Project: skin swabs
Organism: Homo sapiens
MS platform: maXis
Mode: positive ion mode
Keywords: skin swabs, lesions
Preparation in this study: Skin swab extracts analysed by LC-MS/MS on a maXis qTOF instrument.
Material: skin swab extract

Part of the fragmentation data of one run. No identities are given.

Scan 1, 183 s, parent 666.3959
81.0308  2; 103.0394  13; 121.1005  2; 133.0860  9; 171.1032  2; 177.1078  3; 191.0958  8; 219.1193  2; 221.1239  2; 232.9185  3; 236.1159  2; 289.9461  3; 292.1830  2; 293.1666  4; 296.1803  2; 382.2523  2; 383.2492  3; 392.9808  3; 461.0373  2; 470.2900  5; 475.9931  2; 539.9969  2; 541.0248  2; 587.4706  2; 619.2895  2; 619.3602  3; 620.3683  4; 622.0280  56; 622.9983  2; 623.0429  4; 624.0328  2; 630.9903  2; 649.3649  12; 650.3605  4; 664.4302  4; 666.3912  100

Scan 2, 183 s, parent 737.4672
174.1142  10; 187.0596  9; 211.1454  10; 239.1534  13; 262.1671  68; 303.0080  10; 306.1913  70; 350.2194  91; 351.2207  14; 352.2386  10; 362.2251  11; 367.1687  10; 387.9749  8; 394.2447  42; 395.2360  16; 396.2612  9; 438.2682  51; 439.2740  17; 440.2834  10; 470.3093  13; 473.2002  11; 482.2965  47; 483.3005  19; 525.2601  16; 526.3211  91; 527.3244  11; 570.3405  18; 571.3468  18; 577.9365  12; 596.8799  10; 614.3754  21; 636.8724  9; 679.4436  10; 720.4331  100; 721.4463  35; 722.4415  24

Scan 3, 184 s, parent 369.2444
89.0605  27; 112.0766  38; 133.0850  65; 157.1011  24; 161.1354  21; 174.1113  18; 195.1202  30; 206.8285  24; 216.8714  18; 218.1364  18; 226.8157  24; 231.0016  19; 239.1073  17; 261.1220  14; 262.1619  53; 278.1511  30; 283.1732  21; 305.1417  13; 306.1925  100; 307.1857  20; 307.2359  37; 308.2191  26; 335.2078  20; 336.2059  20; 338.2204  18; 339.7282  25; 349.1770  23; 350.2137  47; 353.2181  14; 360.7157  28; 367.2071  14

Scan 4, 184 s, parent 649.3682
133.0963  100; 177.0820  21; 191.0925  22; 218.0990  30; 235.1205  31; 242.1329  27; 247.1523  30; 247.9449  31; 279.1493  38; 289.1818  22; 299.1634  22; 338.2206  32; 353.2056  30; 359.1109  29; 362.0951  25; 369.9640  29; 393.2276  32; 408.2495  29; 412.9967  22; 429.2609  18; 434.2166  20; 436.0313  30; 473.0477  32; 494.6614  27; 507.1949  74; 510.0852  23; 527.3181  19; 542.8568  21; 547.0715  27; 556.9018  23; 559.1442  15; 587.2193  17; 628.3278  44; 635.3881  45; 641.2327  38; 646.3392  15

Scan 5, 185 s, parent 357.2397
89.0613  36; 131.0690  3; 133.0865  100; 144.0750  4; 147.0633  4; 151.0997  9; 168.1248  3; 175.0970  5; 177.1135  29; 178.1154  6; 199.1215  13; 202.1260  5; 210.1157  5; 218.0973  8; 221.1373  18; 222.1391  4; 243.1665  5; 254.1470  4; 261.1454  5; 265.1661  11; 293.1416  4; 296.1870  11; 302.0123  5; 303.1604  4; 318.2032  4; 319.1843  5; 327.2001  8; 340.2067  62; 340.7021  18; 341.2154  14; 348.7226  13; 351.1985  20; 353.2125  5

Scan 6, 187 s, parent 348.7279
89.0635  18; 102.0658  17; 103.0749  25; 133.0873  89; 157.0854  17; 163.0902  7; 177.1141  100; 199.1234  14; 206.1246  9; 218.1450  17; 219.0688  10; 219.1151  22; 220.1279  17; 221.1623  17; 239.1480  17; 248.0976  12; 252.0871  16; 255.0558  21; 267.1738  16; 289.1531  24; 291.1707  18; 294.0334  7; 296.6849  16; 297.0265  16; 302.2074  15; 308.0700  13; 318.6978  19; 340.7211  42

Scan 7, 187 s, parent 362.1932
89.0619  43; 103.0408  100; 104.0821  53; 117.1013  79; 133.0908  28; 145.0763  46; 181.1255  45; 193.0484  40; 194.0500  95; 196.1172  40; 203.1514  49; 205.1186  71; 207.1303  30; 221.1430  49; 230.1377  57; 233.0887  70; 235.1128  49; 240.1074  50; 251.1442  31; 254.8208  51; 258.9890  45; 278.9933  40; 294.1921  31; 294.7039  73; 297.1883  56; 302.8965  68; 323.9077  26; 343.1855  35; 343.3600  68; 344.1216  56; 345.0713  47; 347.1912  54; 347.2242  79; 351.1688  34; 362.1963  58

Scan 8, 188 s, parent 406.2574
116.0703  56; 133.0848  39; 169.1091  68; 177.1088  24; 229.0832  26; 230.1334  40; 245.0302  25; 248.1503  26; 270.7961  26; 271.0852  34; 283.1793  25; 292.1758  95; 294.0782  26; 300.6798  24; 311.6769  34; 337.1960  30; 343.9644  31; 352.2142  50; 352.9909  39; 375.7286  30; 380.2259  55; 381.2278  29; 381.2549  26; 382.7391  39; 396.2769  42; 397.2635  27; 397.7377  44; 400.6895  41; 404.7173  100

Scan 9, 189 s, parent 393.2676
89.0603  21; 117.0980  5; 133.0865  100; 149.0105  16; 177.1070  46; 182.0475  17; 200.1209  28; 221.1407  35; 228.1239  16; 248.1064  14; 265.1706  16; 276.9299  14; 283.1745  15; 296.0070  18; 323.1721  19; 327.1908  18; 347.1855  18; 350.1317  13; 386.1049  31; 391.1603  27; 391.2973  19; 391.6868  30

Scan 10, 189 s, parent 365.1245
89.0592  21; 90.0631  9; 103.0412  9; 130.0467  7; 147.0638  9; 177.1116  14; 193.0800  5; 212.9610  4; 213.0485  5; 215.1021  6; 222.1438  9; 242.0460  9; 243.1309  6; 261.1373  14; 262.1464  5; 273.8654  10; 283.1605  3; 291.1590  4; 295.0965  6; 295.1791  5; 303.1509  9; 320.2013  5; 328.0085  1; 329.1812  7; 345.9463  4; 346.2137  5; 348.3253  9; 349.1649  4; 363.4230  3; 365.1208  100

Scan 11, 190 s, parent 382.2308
87.0481  28; 89.0603  82; 130.0852  14; 131.0606  20; 133.0869  100; 134.0910  31; 144.0857  23; 165.0919  17; 166.0862  15; 177.1135  16; 188.1041  37; 200.8705  16; 232.1244  20; 233.0689  15; 233.1315  17; 251.1425  17; 260.1394  12; 277.1020  12; 293.1377  16; 337.6886  12; 359.1961  14; 360.1969  13; 362.7260  19; 365.1466  15; 371.2326  16; 372.2484  22; 373.2131  53; 373.7114  12; 374.2247  13; 380.2808  19

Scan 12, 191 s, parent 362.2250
133.0840  43; 138.0967  57; 175.0959  67; 177.1124  56; 193.0487  38; 195.1169  45; 197.1496  45; 207.8913  32; 209.1030  35; 218.1113  40; 225.1619  12; 233.1751  46; 242.1880  55; 262.1613  49; 273.8207  11; 274.8832  41; 276.1747  19; 299.1729  41; 307.0758  60; 308.2241  100; 309.9387  26; 311.8409  19; 326.2195  21; 327.1961  38; 328.9951  42; 337.1908  43; 351.0634  37; 352.2552  38; 360.1798  40; 360.2108  58; 362.2220  60

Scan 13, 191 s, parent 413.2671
87.0473  26; 89.0601  47; 133.0873  100; 159.0309  34; 159.0627  40; 159.1186  27; 160.0427  61; 165.0970  43; 207.0535  25; 217.1030  23; 223.1100  32; 228.1189  53; 262.1657  38; 269.1421  36; 303.1876  29; 306.1914  21; 307.1552  34; 336.0430  42; 342.6735  49; 352.0572  26; 364.2003  34; 366.2919  49; 371.2369  38; 379.1663  43; 394.2014  19; 395.0968  34; 399.3406  20; 400.2511  20; 404.7392  74; 405.2470  82; 406.7747  41; 409.0619  26; 411.2770  42

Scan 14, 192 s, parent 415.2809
89.0632  56; 100.9895  54; 129.9570  57; 133.0871  82; 160.0774  46; 176.1035  35; 177.1134  100; 180.1198  46; 198.1506  31; 205.0471  25; 221.1340  37; 222.1400  50; 228.1310  48; 239.1469  36; 262.1669  29; 263.1673  39; 266.1947  32; 283.1613  50; 317.1430  36; 331.2055  42; 353.2026  42; 360.7951  42; 364.1277  30; 374.0363  35; 379.0261  27; 384.2333  60; 393.1011  42; 394.2330  41; 396.2305  27; 397.2109  25; 397.2436  70; 397.7380  45; 413.1237  33; 413.2647  34

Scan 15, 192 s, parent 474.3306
90.0669  13; 101.0568  12; 133.0840  19; 141.0911  12; 177.1111  13; 191.1308  11; 205.1419  8; 209.0220  12; 209.1354  10; 219.1173  9; 221.1354  25; 238.0724  11; 244.0826  11; 253.1656  8; 261.1274  8; 263.1368  8; 279.1691  9; 280.2022  8; 292.1750  13; 319.1906  7; 327.1919  12; 351.2480  8; 365.2552  7; 371.2366  8; 381.2422  14; 415.8539  11; 430.1607  9; 432.2888  11; 435.1631  8; 436.3026  7; 454.3101  12; 457.2980  44; 458.3057  14; 459.2952  7; 463.1151  8; 474.3260  100

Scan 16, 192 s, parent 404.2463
89.0603  54; 90.0638  9; 117.0967  9; 133.0864  100; 177.1116  34; 178.1122  11; 179.1232  10; 188.1034  22; 190.0751  9; 210.1281  21; 219.1620  9; 221.1353  20; 228.1110  11; 232.1268  10; 254.1435  12; 265.1627  13; 339.1314  10; 347.1485  9; 352.2491  10; 353.2127  11; 384.7286  22; 385.2226  20; 393.2564  12; 395.2241  50; 395.7264  36; 396.2240  11; 401.7489  8

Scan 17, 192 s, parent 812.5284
117.0969  14; 129.0516  22; 133.0847  23; 215.9636  4; 222.1447  18; 227.1041  12; 280.9529  22; 333.1916  12; 405.1964  4; 409.2257  15; 497.8065  17; 514.1587  7; 528.6027  4; 554.6763  7; 561.8119  10; 569.0098  10; 596.9462  7; 610.5964  10; 625.0409  8; 673.4670  8; 684.3728  11; 702.2095  16; 737.0930  14; 767.4789  19; 768.4907  8; 773.8117  12; 775.9096  16; 804.9997  4; 805.4931  8; 810.4156  3; 812.5297  100

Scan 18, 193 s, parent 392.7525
89.0602  52; 91.0637  12; 103.0392  45; 113.0593  16; 131.0721  20; 133.0866  100; 133.1134  12; 149.0231  12; 155.0967  21; 167.0718  19; 175.0950  21; 177.1126  20; 203.0649  17; 213.0481  10; 219.1257  22; 221.1381  59; 243.1358  13; 243.1578  15; 249.0412  11; 251.0737  15; 263.1513  11; 264.0653  9; 265.1653  13; 287.1791  15; 309.1884  10; 309.2112  13; 353.2151  30; 359.7126  18; 362.7160  15; 370.2427  15; 373.1930  17; 374.1673  9; 384.2385  38; 384.7254  33; 391.1751  10; 391.2314  10

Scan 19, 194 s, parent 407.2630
103.0387  11; 103.0786  9; 124.0815  14; 133.0869  24; 134.0889  9; 136.1275  3; 147.0656  13; 177.1117  9; 191.0919  7; 193.0486  22; 194.0547  17; 199.1277  10; 211.1535  8; 221.1306  9; 225.0710  6; 235.1109  11; 243.1572  14; 245.1495  7; 247.1416  8; 251.1411  6; 252.1336  13; 253.1257  8; 265.1658  6; 267.1575  8; 353.2230  5; 362.2230  7; 387.1866  6; 389.1647  10; 390.1757  7; 391.2279  39; 399.7404  13; 405.2451  100

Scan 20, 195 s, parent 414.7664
89.0597  29; 103.0783  7; 124.0829  10; 130.0845  8; 133.0861  100; 155.0982  6; 175.1008  8; 177.1125  43; 187.1148  7; 199.1257  12; 206.1217  5; 210.1152  6; 212.1606  6; 221.1378  29; 227.1839  5; 267.1817  5; 283.1744  6; 295.2098  5; 295.6970  8; 309.1992  5; 314.8473  6; 316.2727  5; 320.1936  5; 327.2058  5; 331.2191  13; 334.2017  7; 362.2285  6; 362.7198  5; 373.2431  7; 406.2491  13; 407.2467  5; 407.7690  6

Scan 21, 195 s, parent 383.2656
101.0652  34; 133.0856  39; 147.1004  100; 147.1225  30; 148.0986  22; 149.0874  8; 173.0367  21; 183.0437  20; 213.1125  21; 221.1201  25; 249.1691  17; 261.1522  25; 283.1787  18; 305.1895  24; 324.9445  4; 329.1868  19; 342.0796  31; 345.1159  9; 360.2476  19; 364.1566  16; 367.2681  41; 381.1537  14; 381.6526  17; 383.2709  35

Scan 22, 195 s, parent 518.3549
82.0251  11; 89.0626  16; 104.0802  20; 117.0584  12; 131.9723  11; 133.0869  26; 177.1132  13; 178.9133  11; 201.1221  10; 205.1389  13; 216.1560  21; 218.0753  10; 239.1484  14; 262.1468  11; 263.1305  12; 280.1896  8; 285.1307  10; 297.1909  13; 317.1170  12; 337.2352  12; 338.0123  8; 369.8530  11; 438.0788  13; 453.2547  14; 471.2676  9; 472.7877  10; 481.3086  11; 501.2636  12; 501.3351  44; 501.8023  9; 502.3396  13; 510.4999  11; 510.8404  9; 516.2664  9; 516.3391  17; 518.3524  100

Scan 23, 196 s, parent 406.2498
89.0618  53; 90.0627  15; 103.0392  13; 131.0698  11; 133.0882  100; 157.1011  13; 174.1236  13; 177.1109  22; 178.1117  14; 184.0661  15; 186.8842  13; 192.1040  12; 193.0473  63; 194.0605  39; 199.1235  13; 218.1447  16; 221.1481  10; 223.1503  18; 225.0402  18; 237.0777  21; 265.1607  20; 276.1786  6; 291.1565  25; 292.1708  12; 305.0970  8; 311.1963  6; 316.1694  14; 321.2131  15; 344.2389  15; 345.6582  21; 358.1890  14; 364.1888  6; 387.1691  14; 400.2438  15; 404.2310  9; 406.2524  86

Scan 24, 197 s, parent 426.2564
89.0647  100; 90.0621  37; 117.0945  27; 131.0708  17; 133.0895  38; 177.1128  61; 189.1175  31; 193.0573  35; 221.1465  43; 223.9921  17; 261.1319  28; 267.1822  27; 308.2243  28; 309.1902  65; 311.2165  23; 315.2046  24; 328.2270  26; 337.2039  36; 347.0962  24; 364.2411  25; 383.2098  28; 383.2529  23; 417.2353  33; 420.2296  24; 424.1434  17; 424.1850  33; 424.2351  40; 424.2608  25; 424.3051  29

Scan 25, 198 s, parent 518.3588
87.0463  32; 87.1003  28; 103.0752  41; 133.0842  61; 177.1191  42; 195.0970  32; 204.1062  27; 205.1422  37; 228.1226  23; 235.1509  34; 249.1652  31; 250.1667  29; 274.9131  23; 284.1759  36; 303.1181  26; 316.2040  27; 333.7859  32; 337.2347  49; 374.2112  38; 385.2595  35; 393.2656  26; 395.2217  23; 414.2007  36; 415.2632  39; 420.9627  24; 437.2431  31; 444.7154  31; 459.3838  29; 474.2274  30; 499.9182  31; 500.4723  29; 501.3318  74; 502.3261  65; 503.3324  31; 516.3356  29; 518.3586  100

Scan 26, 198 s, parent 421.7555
87.0418  20; 97.0644  25; 103.0388  7; 133.0856  100; 163.1006  31; 177.1114  73; 191.0878  28; 207.1188  35; 221.1371  17; 228.1203  24; 240.9560  24; 245.1050  24; 271.2834  14; 294.6776  6; 311.9637  7; 326.1483  19; 345.0992  20; 347.2029  33; 353.2158  14; 355.0977  17; 361.2178  28; 365.1870  18; 370.7483  25; 397.1949  16; 400.2663  27; 403.1050  20; 404.2089  23; 406.1219  26; 408.7917  4; 408.9071  11; 419.1564  4; 419.2228  44; 420.2416  26

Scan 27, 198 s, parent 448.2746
89.0612  66; 131.0722  17; 133.0867  100; 134.0914  9; 144.0795  8; 166.0917  22; 177.1146  38; 178.1155  16; 188.1062  11; 210.1156  19; 221.1430  16; 232.1316  13; 243.1544  11; 254.1375  21; 276.1554  15; 353.2141  17; 417.2468  9; 428.7597  29; 435.2226  12; 437.2772  13; 437.7755  9; 439.2528  74; 439.7608  29

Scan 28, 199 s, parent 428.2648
87.0461  7; 89.0630  27; 103.0379  20; 103.0761  16; 113.0637  11; 117.0959  8; 129.0580  9; 130.0862  22; 131.0712  10; 133.0868  100; 134.0869  9; 147.1021  21; 161.0685  10; 174.8488  9; 175.1016  10; 177.1102  68; 184.1105  10; 191.1267  9; 193.0469  11; 193.0723  7; 199.1292  13; 203.1263  9; 209.1387  9; 221.1422  18; 231.1284  7; 235.1177  8; 249.1676  10; 265.1659  12; 299.0872  9; 299.1111  7; 319.1408  8; 324.1228  6; 399.2754  11; 413.1844  8; 421.7598  7; 428.2627  22

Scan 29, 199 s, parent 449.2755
89.0615  4; 133.0857  10; 175.0936  3; 177.1106  10; 193.0499  100; 194.0533  10; 221.1372  5; 237.0760  25; 238.0843  5; 281.1000  4; 413.1805  4; 431.1971  27; 432.2026  9; 433.1898  4; 439.2585  13; 439.7503  5; 447.7436  3; 449.2734  79

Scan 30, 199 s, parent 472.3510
117.0923  32; 133.0862  28; 147.1168  18; 149.0538  21; 186.1197  19; 192.0241  27; 210.9570  23; 219.1251  25; 221.1392  22; 232.1347  30; 233.0284  21; 235.0062  30; 269.1304  17; 284.1764  16; 315.1456  25; 353.2158  18; 369.2432  19; 377.2485  24; 392.2284  17; 397.0128  16; 415.8563  15; 427.2859  23; 428.2929  26; 438.2159  21; 449.0350  17; 456.2538  23; 457.4669  33; 461.2700  27; 469.7585  27; 469.7942  23; 472.3441  100

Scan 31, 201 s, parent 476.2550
89.0597  67; 103.0814  23; 133.0868  27; 160.0461  35; 177.1079  23; 177.1799  4; 177.2277  13; 233.0456  24; 237.0768  18; 247.0999  41; 251.0869  7; 285.2154  26; 305.1320  21; 312.8103  18; 328.1565  25; 329.1328  27; 332.1346  32; 338.9073  26; 383.2364  23; 415.2549  21; 423.1494  23; 431.0983  6; 431.2019  37; 449.9265  21; 456.0549  28; 471.7682  20; 473.2868  33; 473.3549  42; 474.3157  26; 476.2527  100

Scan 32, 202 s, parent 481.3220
80.9499  25; 87.0476  30; 89.0601  46; 129.1031  24; 133.0896  32; 142.0791  29; 177.1121  42; 179.1298  17; 194.8745  19; 218.8534  24; 239.1547  24; 243.1487  25; 251.1461  26; 265.1610  39; 275.0905  22; 278.0963  16; 297.1546  30; 307.0659  16; 347.1102  29; 381.1057  35; 397.2562  24; 398.2769  21; 427.9171  27; 429.7562  25; 437.1683  22; 450.2626  17; 459.2426  34; 462.2216  18; 472.3265  25; 472.8115  33; 478.2633  48; 479.2502  100; 479.7458  93

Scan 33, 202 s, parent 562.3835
87.0460  21; 103.0754  12; 108.0506  27; 149.0656  21; 177.1089  38; 204.1336  23; 262.1644  15; 263.1631  11; 288.1800  16; 306.1953  18; 309.1716  21; 345.1188  16; 349.2899  8; 360.1750  12; 366.1258  13; 392.2560  21; 419.1227  12; 446.2499  24; 455.0206  14; 457.2925  18; 460.0996  11; 462.1535  22; 502.2570  17; 503.3352  15; 512.9965  16; 515.3016  13; 522.7010  14; 525.9379  19; 527.8646  15; 529.2706  9; 530.2469  19; 545.3483  38; 546.2640  59; 547.2420  13; 560.3219  11; 562.3890  100

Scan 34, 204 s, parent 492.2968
89.0624  17; 117.0936  14; 133.0869  83; 166.0905  8; 177.1126  59; 178.1167  17; 188.1063  14; 193.0509  100; 199.1239  13; 221.1396  22; 232.1278  24; 237.0732  14; 254.1445  18; 265.1615  12; 320.1776  7; 353.2160  8; 439.2576  8; 459.2255  7; 472.3033  17; 472.7988  11; 475.2184  61; 476.2163  14; 480.8044  10; 481.2993  25; 481.8073  12; 482.3159  9; 483.2823  34; 483.7768  21; 489.3177  12; 489.3503  14; 489.8144  10; 490.3328  8; 492.2953  20

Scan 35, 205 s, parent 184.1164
81.0668  19; 97.9693  15; 107.0902  17; 113.9620  32; 115.9757  22; 125.9828  19; 131.9745  24; 139.1156  18; 141.9591  47; 143.0890  47; 155.1133  4; 158.9787  16; 159.9688  31; 159.9942  15; 161.0993  76; 162.1001  24; 167.1048  12; 184.1141  100

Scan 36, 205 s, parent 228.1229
128.9516  100; 145.9279  58; 165.1296  59; 186.9554  82; 209.1499  62; 210.1443  61

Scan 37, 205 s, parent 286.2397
139.0342  13; 164.0795  5; 166.0841  15; 193.1563  15; 205.1580  21; 208.9777  14; 229.0528  11; 233.1484  8; 249.1452  13; 268.2738  10; 269.1333  21; 269.1932  19; 270.0712  13; 270.2444  11; 271.0428  15; 286.2397  100

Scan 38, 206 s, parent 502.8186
87.0463  22; 89.0598  92; 102.0653  10; 113.0620  8; 131.0836  7; 133.0863  100; 134.0881  24; 175.0929  12; 177.1115  66; 178.1230  9; 221.1389  17; 222.1440  7; 232.1291  12; 239.1526  8; 243.1556  15; 247.0978  7; 252.1653  11; 254.1496  7; 265.1625  9; 276.1573  9; 283.1725  9; 291.1696  7; 309.1901  13; 340.2314  7; 353.2249  8; 439.2626  7; 442.2741  8; 472.2858  11; 485.2988  8; 494.3027  8; 495.2964  7; 501.2485  9; 502.8164  10

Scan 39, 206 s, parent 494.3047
89.0592  68; 107.0752  9; 113.0816  6; 124.0843  15; 131.0671  6; 133.0852  100; 155.0995  12; 167.0703  5; 168.1070  6; 177.1099  59; 178.1131  11; 190.1179  8; 193.0495  42; 194.0466  5; 199.1243  12; 221.1405  25; 235.1169  13; 237.0718  15; 238.0843  6; 243.1487  11; 265.1709  9; 266.1712  7; 309.1770  6; 326.1302  7; 327.2074  5; 353.2114  15; 371.2252  7; 371.9989  6; 397.2449  6; 407.9870  8; 441.2665  9; 467.2994  7; 475.2185  11; 487.7878  7; 492.2455  7; 492.2968  7

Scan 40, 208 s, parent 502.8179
89.0586  70; 101.0609  29; 103.0363  47; 103.0740  25; 133.0863  43; 133.0989  34; 134.0963  25; 139.0754  31; 163.0979  23; 177.1086  50; 178.1220  27; 191.1258  35; 193.0538  22; 217.0901  25; 222.1449  23; 230.1567  25; 231.0293  23; 236.1203  24; 243.1592  32; 278.1675  30; 293.1606  28; 306.3807  21; 308.1879  21; 314.1895  18; 339.1204  24; 349.0150  19; 366.2176  22; 367.0394  22; 404.9925  22; 422.2878  20; 457.2911  27; 485.2969  100; 488.2397  33; 491.7664  22; 500.3072  19; 501.2735  19
